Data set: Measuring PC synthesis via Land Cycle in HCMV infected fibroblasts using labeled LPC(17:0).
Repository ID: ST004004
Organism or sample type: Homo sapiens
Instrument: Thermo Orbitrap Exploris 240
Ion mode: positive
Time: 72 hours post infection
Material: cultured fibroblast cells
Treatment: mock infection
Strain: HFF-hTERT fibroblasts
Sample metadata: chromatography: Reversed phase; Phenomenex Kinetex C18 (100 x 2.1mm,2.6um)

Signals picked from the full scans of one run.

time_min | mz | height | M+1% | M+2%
4.12 | 1041.1579 | 1.4e5 | 63 | 32
4.12 | 495.3275 | 6.6e4 | - | -
4.12 | 491.3740 | 5.4e4 | - | -
4.12 | 504.3531 | 5.3e4 | - | -
4.15 | 999.1731 | 2.3e5 | - | -
4.15 | 1045.1700 | 8.7e4 | 62 | -
4.15 | 961.2175 | 5.9e4 | - | -
4.17 | 522.3189 | 2.2e5 | - | -
4.17 | 1068.1776 | 1.1e5 | 70 | 27
4.17 | 1063.3412 | 1.1e5 | 38 | -
4.17 | 1051.1870 | 1.1e5 | 76 | -
4.17 | 1001.1786 | 5.0e4 | - | -
4.19 | 655.3157 | 5.3e4 | - | -
4.19 | 527.2961 | 5.1e4 | - | -
4.21 | 523.3224 | 6.6e4 | - | -
4.21 | 987.2489 | 5.2e4 | 98 | -
4.22 | 1000.1763 | 1.4e5 | - | -
4.22 | 1233.2017 | 1.2e5 | 63 | -
4.22 | 385.1784 | 1.0e5 | - | -
4.22 | 548.2747 | 7.4e4 | - | -
4.22 | 545.3430 | 6.0e4 | - | -
4.23 | 1407.3592 | 2.9e5 | 42 | 14
4.23 | 524.2747 | 1.4e5 | 33 | -
4.23 | 1191.2155 | 1.2e5 | 63 | -
4.23 | 520.3398 | 8.2e4 | - | -
4.23 | 546.2567 | 7.7e4 | - | -
4.23 | 385.2738 | 6.4e4 | - | -
4.23 | 712.1945 | 6.0e4 | 66 | -
4.23 | 361.2737 | 5.8e4 | - | -
4.23 | 402.3578 | 5.2e4 | - | -
4.23 | 510.3189 | 5.0e4 | - | -
4.25 | 1237.2133 | 6.9e4 | 77 | -
4.25 | 1411.3108 | 6.1e4 | 69 | -
4.25 | 402.2083 | 5.5e4 | - | -
4.25 | 732.5465 | 4.8e4 | - | -
4.26 | 828.2490 | 3.0e5 | 54 | 17
4.26 | 1062.3381 | 1.6e5 | - | -
4.26 | 833.2044 | 1.4e5 | - | -
4.26 | 1254.3812 | 7.1e4 | 92 | -
4.26 | 482.3240 | 7.1e4 | - | -
4.26 | 568.3395 | 4.9e4 | 45 | -
4.27 | 1406.3557 | 3.4e5 | - | -
4.27 | 502.2928 | 2.4e5 | 32 | -
4.27 | 1260.2204 | 7.4e4 | 60 | 36
4.27 | 1235.2014 | 4.9e4 | - | -
4.27 | 1243.2300 | 4.8e4 | 85 | -
4.29 | 544.3397 | 1.9e5 | - | -
4.29 | 526.2928 | 1.5e5 | - | -
4.29 | 390.1700 | 6.6e4 | - | -
4.29 | 520.3951 | 5.8e4 | 84 | -
4.29 | 644.4943 | 5.6e4 | - | -
4.30 | 596.3346 | 1.2e5 | - | -
4.30 | 372.1594 | 1.1e5 | 35 | -
4.30 | 1064.3175 | 6.4e4 | 64 | -
4.32 | 548.3348 | 1.3e5 | - | -
4.32 | 688.5200 | 4.7e4 | - | -
4.33 | 554.2876 | 3.5e5 | 31 | -
4.33 | 577.2728 | 6.0e4 | - | -
4.33 | 311.2944 | 5.8e4 | - | -
4.34 | 311.1794 | 1.4e5 | - | -
4.34 | 360.3624 | 1.1e5 | 34 | -
4.34 | 600.4682 | 6.0e4 | - | -
4.36 | 552.2697 | 3.3e5 | 31 | -
4.36 | 574.2516 | 1.9e5 | 36 | -
4.36 | 389.2687 | 1.5e5 | - | -
4.36 | 678.2541 | 7.4e4 | 53 | -
4.36 | 968.4835 | 5.5e4 | - | -
4.37 | 228.2321 | 2.8e5 | 16 | -
4.37 | 576.2696 | 1.4e5 | - | -
4.37 | 528.3085 | 6.8e4 | - | -
4.37 | 556.4420 | 6.5e4 | - | -
4.37 | 702.5358 | 5.1e4 | - | -
4.38 | 572.3346 | 4.1e5 | 28 | 7
4.38 | 315.1743 | 4.0e5 | 27 | -
4.38 | 531.2912 | 1.9e5 | - | -
4.38 | 400.3422 | 1.1e5 | - | -
4.38 | 512.4157 | 5.9e4 | - | -
4.40 | 808.7170 | 8.4e4 | 56 | -
4.40 | 598.2516 | 8.4e4 | - | -
4.40 | 508.3397 | 5.1e4 | - | -
4.43 | 530.2878 | 6.2e5 | - | -
4.43 | 228.2322 | 3.1e5 | - | -
4.43 | 281.0510 | 4.9e4 | - | -
4.44 | 808.2152 | 1.1e5 | - | -
4.45 | 549.4160 | 5.3e4 | - | -
4.47 | 896.4626 | 2.4e5 | 58 | 16
4.47 | 346.3315 | 5.6e4 | 32 | -
4.48 | 402.3942 | 1.0e5 | 35 | -
4.48 | 296.2947 | 5.3e4 | - | -
4.51 | 580.3608 | 1.2e5 | - | -
4.51 | 482.4051 | 8.4e4 | - | -
4.51 | 415.2843 | 5.0e4 | - | -
4.52 | 828.2490 | 4.5e5 | 51 | 18
4.52 | 833.2044 | 3.1e5 | 43 | 13
4.52 | 696.4444 | 1.2e5 | - | -
4.52 | 454.2928 | 9.9e4 | - | -
4.52 | 476.2747 | 5.4e4 | - | -
4.54 | 336.3260 | 9.6e4 | - | -
4.54 | 394.3527 | 7.5e4 | - | -
4.54 | 339.2893 | 7.4e4 | - | -
